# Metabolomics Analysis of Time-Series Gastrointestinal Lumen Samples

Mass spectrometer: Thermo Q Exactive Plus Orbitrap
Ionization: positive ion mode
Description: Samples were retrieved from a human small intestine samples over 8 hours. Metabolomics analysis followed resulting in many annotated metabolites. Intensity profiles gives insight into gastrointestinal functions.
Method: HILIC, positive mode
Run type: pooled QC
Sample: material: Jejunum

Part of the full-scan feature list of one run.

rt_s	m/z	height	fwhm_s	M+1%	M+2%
127	141.0007	2.4e6	4	-	-
127	74.0966	2.1e6	3	-	-
127	88.1123	9.2e5	4	-	-
127	214.0361	3.4e5	6	-	-
127	230.2485	1.1e6	2	12	-
127	123.1000	1.0e6	6	-	-
127	214.0302	4.7e5	2	-	-
127	219.1748	2.8e5	2	-	-
127	509.2407	2.3e5	13	-	-
128	264.2330	7.8e5	3	18	-
128	60.0447	7.8e5	4	-	-
128	534.3653	4.4e5	5	32	-
129	102.1280	1.3e6	3	-	-
129	562.3969	2.3e5	4	-	-
129	77.0388	1.7e6	2	7	-
129	214.1506	4.4e5	2	-	-
130	214.0323	5.9e5	6	-	-
130	118.0656	2.3e6	1	-	-
130	60.0447	8.5e5	2	-	-
131	77.0387	1.7e6	2	-	-
131	214.1022	1.0e6	111	10	-
131	214.1447	4.7e5	3	-	-
131	74.0966	2.0e6	6	-	-
131	464.1826	2.3e5	13	-	-
132	60.0447	7.7e5	2	-	-
132	490.9815	1.4e6	3	15	59
132	488.9845	9.7e5	3	13	-
133	88.1123	9.0e5	5	-	-
133	494.9754	2.9e5	3	-	-
133	60.0448	8.0e5	3	4	-
134	256.3006	1.2e6	3	18	-
134	77.0388	1.4e6	1	-	-
134	522.0749	2.2e5	9	-	-
135	102.1280	1.3e6	3	-	-
135	77.0388	1.8e6	3	-	-
135	60.0447	8.1e5	3	-	-
135	214.1476	6.2e5	6	-	-
137	214.1503	4.4e5	2	-	-
137	88.1123	8.6e5	3	-	-
138	426.3224	7.5e5	6	27	-
138	454.3538	4.8e5	5	30	-
138	134.0815	2.1e5	4	-	-
138	383.4005	4.2e5	4	-	-
138	123.1001	1.1e6	11	-	-
138	88.1123	8.6e5	3	-	-
138	60.0447	7.7e5	7	-	-
139	74.0966	1.8e6	2	-	-
140	235.1810	3.4e5	3	-	-
140	86.0602	9.5e5	4	4	-
140	146.0815	6.7e5	3	5	-
140	346.1982	2.9e5	6	9	-
142	102.1280	1.4e6	4	-	-
142	479.3855	6.6e5	6	36	-
142	417.3204	2.9e5	6	-	-
142	74.0966	2.0e6	5	-	-
143	416.3169	1.0e6	6	-	-
143	583.2564	9.5e5	10	38	9
143	214.0317	6.1e5	12	11	-
143	164.1439	3.3e5	3	8	-
143	434.3275	9.8e5	6	32	-
144	396.1121	2.9e5	5	-	-
144	60.0447	8.8e5	3	-	-
144	371.0439	2.4e5	7	-	-
145	180.1024	3.0e5	3	-	-
145	102.1280	1.3e6	1	-	-
145	200.2380	2.8e5	2	-	-
146	160.0972	2.4e5	5	-	-
146	214.1498	4.6e5	2	-	-
146	214.0348	4.4e5	2	-	-
147	74.0966	1.9e6	3	-	-
147	88.1123	8.5e5	8	-	-
147	60.0447	8.0e5	4	-	-
148	226.1082	2.6e5	11	-	-
148	102.1280	1.3e6	1	-	-
148	214.1502	4.8e5	2	-	-
149	88.1123	8.4e5	1	-	-
149	74.0966	2.0e6	7	-	-
150	102.1280	1.3e6	5	-	-
150	163.1333	1.0e6	24	-	-
150	151.0969	7.1e5	115	-	-
150	214.0359	3.5e5	1	-	-
150	77.0388	1.4e6	2	-	-
150	214.1459	5.8e5	6	-	-
150	568.2955	2.6e5	7	31	-
151	430.3901	4.0e5	3	-	-
151	123.1001	8.4e5	12	-	-
151	88.1123	8.3e5	5	-	-
151	168.0660	5.6e5	4	-	-
152	301.1401	2.4e5	14	-	-
153	150.1282	5.6e5	5	17	-
153	435.3310	3.6e5	8	-	-
153	480.3892	2.3e5	7	-	-
154	416.3170	1.1e6	7	30	6
154	146.9807	7.6e5	21	-	-
154	426.3224	2.6e5	5	22	-
154	60.0447	7.5e5	4	-	-
154	479.3857	7.4e5	6	-	-
154	184.1337	6.8e5	3	10	-
155	141.0007	2.5e6	28	-	-
155	77.0388	1.7e6	9	8	-
155	434.3276	1.1e6	7	-	-
155	214.1492	6.0e5	6	-	-
155	102.1280	1.3e6	6	-	-
155	381.1455	4.0e5	6	30	-
155	402.3589	4.0e5	3	-	-
155	456.3095	2.2e5	8	-	-
156	92.0371	3.5e5	3	-	-
157	74.0966	1.9e6	3	-	-
158	60.0447	8.4e5	5	-	-
158	298.0977	5.9e5	4	16	-
159	88.1123	9.0e5	5	-	-
160	184.1125	3.5e5	3	-	-
161	131.1627	7.1e5	3	-	-
161	330.3375	2.2e5	3	-	-
161	92.0371	3.6e5	5	-	-
162	214.1461	5.3e5	2	-	-
162	102.1280	1.2e6	2	-	-
162	74.0966	1.9e6	3	-	-
162	158.0816	3.9e5	5	-	-
163	431.3853	8.1e5	81	26	-
163	198.1773	2.5e5	2	-	-
163	77.0388	1.5e6	3	8	-
164	572.3141	2.3e5	6	-	-
164	60.0447	7.9e5	4	-	-
164	178.1231	5.2e5	8	-	-
165	195.0657	2.5e5	10	-	-
165	571.3144	8.6e5	7	-	-
165	214.1502	4.0e5	2	17	-
166	102.1280	1.3e6	3	-	-
166	74.0966	1.9e6	5	-	-
166	77.0387	1.4e6	4	6	-
168	102.1280	1.3e6	3	-	-
168	88.1123	8.4e5	2	-	-
168	199.1082	4.6e5	6	-	-
169	214.1503	3.9e5	3	-	-
169	242.1507	2.6e5	16	-	-
169	74.0966	1.8e6	2	-	-
169	77.0387	1.5e6	2	-	-
169	127.0505	3.8e5	9	-	-
170	176.1074	1.0e6	5	-	-
170	136.1124	8.0e5	11	10	-
170	340.2602	2.7e5	9	23	-
171	102.1280	1.2e6	3	-	-
171	60.0447	7.8e5	3	-	-
171	77.0387	1.6e6	11	-	-
171	214.0325	6.3e5	16	-	-
171	214.1444	3.8e5	2	-	-
172	74.0966	1.8e6	3	-	-
172	61.0400	1.2e6	2	-	-
173	238.1465	3.9e5	2	-	-
173	338.1796	3.3e5	2	-	-
173	160.1336	2.5e5	4	-	-
173	163.1332	1.1e6	20	-	-
173	60.0448	7.8e5	10	-	-
173	190.1230	3.6e5	7	-	-
174	210.1150	8.1e5	4	-	-
174	215.0704	6.5e5	5	-	-
174	193.0882	2.9e5	4	-	-
174	339.3460	4.7e5	9	-	-
174	258.2798	2.1e5	3	-	-
175	150.0587	2.8e5	6	-	-
175	218.1183	2.5e5	5	-	-
176	62.0370	1.1e6	2	-	-
176	247.1084	4.1e5	7	-	-
176	62.0433	1.9e6	2	-	-
176	86.0602	3.4e5	6	-	-
176	214.0300	4.8e5	5	-	-
176	398.3751	4.5e5	7	24	-
177	62.0433	2.0e6	2	-	-
177	534.3472	1.6e6	8	33	-
177	62.0370	1.4e6	3	-	-
177	74.0966	1.9e6	7	-	-
177	88.1123	8.1e5	5	-	-
177	481.2993	3.2e5	7	-	-
177	274.2749	6.3e5	4	18	-
178	102.1280	1.3e6	7	-	-
178	244.1340	1.1e6	4	16	-
178	182.1908	6.2e5	4	-	-
178	214.1482	5.8e5	12	-	-
178	214.0362	2.8e5	2	-	-
178	447.3480	2.3e5	5	34	-
178	62.0433	1.4e6	2	-	-
179	92.0371	2.2e5	6	-	-
180	123.1000	8.9e5	24	-	-
180	62.0433	7.4e5	2	-	-
180	116.1437	2.7e5	39	-	-
180	214.1441	2.9e5	1	-	-
181	88.1123	8.8e5	13	-	-
182	102.1280	1.2e6	3	-	-
183	118.0655	2.2e6	2	-	-
183	77.0387	1.5e6	5	8	-
183	214.0338	5.7e5	8	11	-
183	60.0447	8.2e5	2	-	-
183	102.1280	1.3e6	3	-	-
183	396.1927	2.7e5	6	26	-
184	351.1349	2.0e6	8	23	3
184	214.1440	3.4e5	3	-	-
184	207.1787	3.2e5	4	-	-
184	135.1019	6.7e5	3	-	-
185	230.2485	5.8e5	3	20	-
185	60.0447	7.5e5	3	-	-
185	217.0685	2.1e5	7	-	-
186	89.0599	2.4e5	49	-	-
186	102.1280	1.3e6	4	-	-
187	279.1711	8.0e5	4	18	-
187	431.3853	6.8e5	11	-	-
187	334.1504	2.2e5	28	-	-
187	77.0387	1.6e6	3	-	-
188	163.1332	1.0e6	5	-	-
188	214.0711	2.6e5	7	-	-
188	134.0967	2.4e5	8	-	-
188	280.1551	8.4e5	4	14	-
188	135.1019	6.6e5	8	-	-
188	280.2280	3.2e5	3	10	-
189	118.0655	2.3e6	2	-	-
190	214.1439	2.7e5	2	-	-
190	102.1280	1.3e6	2	-	-
190	214.0315	5.4e5	3	-	-
190	214.1506	3.5e5	3	-	-
190	114.0917	4.0e5	35	-	-
190	164.1075	1.9e6	8	11	-
190	77.0387	1.6e6	4	-	-
190	60.0447	8.8e5	4	3	-
191	61.0400	1.3e6	3	-	-
191	123.1004	7.6e5	2	-	-
191	230.1032	3.1e5	6	-	-
191	185.0926	2.8e5	5	-	-
192	101.0793	6.3e5	15	-	-
192	60.0447	7.5e5	2	-	-
193	88.1123	8.0e5	2	-	-
193	74.0966	1.8e6	6	-	-
193	77.0387	1.4e6	1	8	-
193	180.0660	2.1e5	6	-	-
194	60.0448	7.5e5	1	4	-
194	132.1023	4.1e5	6	-	-
194	202.1444	2.4e5	8	-	-
195	431.3944	2.4e6	6	29	-
195	61.0400	1.1e6	2	-	-
195	214.0343	5.9e5	3	-	-
195	142.0042	2.2e5	8	-	-
195	102.1280	1.3e6	5	-	-
195	60.0447	9.3e5	8	3	-
196	146.1180	2.3e6	1	-	-
196	61.0400	1.1e6	1	-	-
196	88.1123	8.2e5	2	-	-
196	204.1027	3.6e5	9	-	-
197	61.0400	1.0e6	9	-	-
197	77.0388	1.6e6	7	6	-
197	91.0694	1.3e6	2	-	-
197	214.1093	2.6e5	9	-	-
197	102.1280	1.3e6	3	-	-
197	214.1023	1.0e6	72	-	-
197	426.3588	9.7e5	5	28	-
197	605.3351	2.5e5	6	40	-
198	141.0007	2.5e6	21	-	-
198	74.0966	1.8e6	8	-	-
199	91.0694	1.9e6	5	5	-
199	149.1368	3.6e5	5	-	-
200	95.0494	4.5e5	43	-	-
200	87.0443	3.2e5	6	-	-
200	214.0308	5.4e5	10	-	-
201	123.1001	1.6e6	6	-	-
201	114.0916	4.2e5	66	-	-
202	102.1280	1.3e6	5	-	-
202	191.0708	3.1e5	8	12	-
203	266.1029	5.3e5	8	-	-
203	214.1452	4.7e5	3	-	-
204	424.3431	3.9e5	5	27	-
204	140.0822	3.7e5	9	-	-
204	88.1123	8.4e5	6	-	-
204	431.3848	6.0e5	9	34	-
204	570.3109	4.9e5	7	-	-
204	230.1031	3.9e5	6	-	-
205	102.1280	1.4e6	9	-	-
206	74.0966	1.8e6	3	-	-
206	101.0792	5.6e5	2	-	-
207	400.3431	3.3e5	6	31	-
208	163.1332	1.1e6	37	-	-
208	123.1003	8.9e5	2	-	-
208	77.0387	1.7e6	8	-	-
208	88.1123	8.5e5	10	-	-
208	214.1484	6.0e5	9	11	-
208	398.3274	2.7e5	7	-	-
209	124.0872	4.1e5	47	-	-
209	176.1073	2.8e5	7	-	-
209	431.3927	1.3e6	5	28	-
210	74.0966	1.7e6	6	-	-
210	319.1295	3.9e5	8	22	-
211	282.1191	1.3e6	6	10	-
211	296.1347	5.2e5	8	-	-
211	287.0745	3.9e5	6	-	-
211	60.0447	8.3e5	5	4	-
211	61.0400	7.7e5	7	-	-
211	310.1505	5.0e5	6	13	-
211	324.1660	2.5e5	7	-	-
213	426.3588	5.2e5	5	30	-
213	301.0902	2.2e5	7	-	-
213	101.0792	5.4e5	3	-	-
214	214.0309	4.4e5	2	16	-
214	102.1280	1.3e6	3	-	-
215	212.1036	7.9e5	6	11	-
215	214.0335	6.1e5	8	11	-
215	164.1075	3.1e5	10	-	-
215	534.3471	5.0e5	14	-	-
216	101.0793	5.7e5	5	-	-
216	195.0768	2.8e5	6	-	-
216	77.0388	1.6e6	6	-	-
216	226.1193	6.5e5	7	-	-
216	259.2023	2.2e5	4	-	-
217	342.2648	3.6e5	6	-	-
217	245.0960	2.8e5	8	-	-
218	92.0371	3.0e5	4	-	-
218	242.1004	2.8e5	6	-	-
218	220.1185	1.9e6	6	10	-
219	60.0447	7.6e5	8	-	-
220	74.0966	1.8e6	5	-	-
220	358.2960	1.4e6	6	23	-
220	382.2961	4.5e5	5	18	-
220	88.1123	8.1e5	7	-	-
220	214.0320	6.0e5	7	-	-
220	120.0811	2.5e5	6	-	-
221	178.1343	5.2e5	10	-	-
221	142.1594	2.5e5	114	-	-
221	403.3622	1.5e6	6	27	-
221	370.2961	9.5e5	6	26	-
221	60.0447	8.5e5	5	3	-
221	356.2804	2.9e5	5	24	-
221	372.3119	2.5e5	6	22	-
222	74.0966	1.6e6	2	-	-
222	214.0367	2.6e5	1	-	-
223	79.0214	2.6e5	81	-	-
223	61.0400	6.4e5	39	-	-
224	74.0966	1.7e6	5	-	-
224	88.1123	8.8e5	3	-	-
225	465.3333	5.1e5	13	-	-
225	432.3886	2.3e5	75	-	-
226	135.1019	7.8e5	97	8	-
226	77.0388	1.4e6	6	8	-
226	123.1000	8.3e5	14	-	-
226	88.1123	8.5e5	4	-	-
228	77.0388	1.7e6	9	8	-
228	111.0920	3.2e5	13	-	-
229	214.0344	6.0e5	2	-	-
229	214.1441	3.8e5	2	-	-
229	342.2649	2.9e5	5	-	-
230	163.1333	1.1e6	8	12	-
230	139.0506	1.1e6	6	9	-
230	60.0447	8.3e5	5	-	-
230	214.0307	4.9e5	2	-	-
230	80.0496	2.7e5	122	-	-
230	141.0007	2.4e6	20	8	-
230	178.1232	7.7e5	8	16	-
230	95.0494	4.0e5	38	-	-
231	214.1469	5.6e5	14	-	-
231	74.0966	1.6e6	6	-	-
232	214.0340	5.8e5	5	-	-
233	358.2961	9.5e5	6	25	-
233	166.1230	2.2e5	9	-	-
233	188.1075	1.6e6	8	13	-
233	382.2961	2.8e5	7	33	-
233	88.1123	8.4e5	6	-	-
234	376.3342	4.3e5	6	-	-
234	495.3714	3.7e5	14	-	-
234	74.0966	1.7e6	5	-	-
234	895.6063	2.5e5	10	-	-
235	214.1506	3.5e5	1	-	-
235	214.0312	5.5e5	7	-	-
235	375.3307	1.7e6	6	-	-
235	88.1123	8.8e5	4	-	-
236	479.3492	2.2e5	13	-	-
236	112.0744	2.2e5	13	-	-
236	60.0447	8.2e5	6	-	-
236	123.1000	7.4e5	4	-	-
236	92.0371	3.2e5	3	-	-
237	214.1459	5.8e5	5	-	-
238	470.2889	1.9e6	18	29	6
238	77.0387	1.5e6	5	-	-
238	108.0810	8.5e5	2	-	-
239	207.1387	4.4e5	12	17	-
240	102.1280	1.8e6	2	-	-
240	344.2805	3.4e5	6	26	-
241	108.0810	1.6e6	5	10	-
241	227.1031	4.1e5	6	-	-
241	88.1123	9.1e5	2	-	-
241	80.0496	2.6e5	21	-	-
242	101.0793	6.4e5	26	-	-
242	74.0966	1.8e6	5	-	-
242	102.1280	1.6e6	5	-	-
242	77.0388	1.4e6	3	-	-
242	431.3853	7.1e5	77	-	-
242	368.2804	5.2e5	5	-	-
242	484.3644	4.0e5	10	38	-
243	356.2804	8.5e5	6	22	-
244	60.0447	7.8e5	5	5	-
244	74.0966	1.6e6	2	-	-
244	88.1123	1.0e6	4	-	-
245	283.1295	2.8e5	8	-	-
245	238.0717	6.1e5	7	14	-
246	222.0769	2.3e5	8	-	-
247	74.0966	1.6e6	2	6	-
